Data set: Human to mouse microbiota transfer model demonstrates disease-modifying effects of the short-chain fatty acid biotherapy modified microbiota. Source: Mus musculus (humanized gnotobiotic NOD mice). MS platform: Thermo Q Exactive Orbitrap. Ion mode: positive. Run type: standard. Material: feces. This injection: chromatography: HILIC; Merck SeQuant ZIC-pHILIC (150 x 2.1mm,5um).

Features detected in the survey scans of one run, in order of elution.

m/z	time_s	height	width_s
340.3159	1241	1.4e5	10
212.1229	1241	1.3e5	17
227.1993	1241	9.2e4	110
340.1915	1242	1.9e5	9
212.0620	1242	1.8e5	6
212.1348	1242	1.3e5	4
368.8416	1244	2.1e5	229
227.1391	1244	1.0e5	13
136.9502	1245	3.3e5	466
175.1447	1245	2.3e5	59
186.9446	1247	2.2e5	205
434.8132	1247	2.0e5	193
339.8702	1247	1.5e5	117
212.0681	1247	1.4e5	20
122.5474	1248	1.5e5	13
212.1122	1249	1.9e5	36
252.0488	1253	1.3e5	136
210.1498	1253	8.9e4	11
203.1509	1254	9.0e4	21
88.0757	1256	1.4e5	33
338.8363	1256	1.2e5	128
251.0546	1258	9.7e4	46
180.9403	1258	1.1e5	27
212.1295	1260	2.0e5	9
340.8293	1260	1.0e5	20
340.8051	1260	1.0e5	7
299.7130	1261	1.0e5	8
340.7183	1262	9.3e4	12
212.0629	1265	9.6e4	11
274.9329	1266	1.2e5	12
412.8310	1266	9.0e4	26
340.1919	1267	9.2e4	7
212.1233	1268	1.0e5	10
212.1123	1270	1.4e5	32
212.1289	1271	1.8e5	12
86.0966	1271	1.0e5	85
395.2160	1272	3.0e5	172
100.1122	1272	2.2e5	97
236.9859	1272	1.1e5	51
340.3280	1273	1.3e5	12
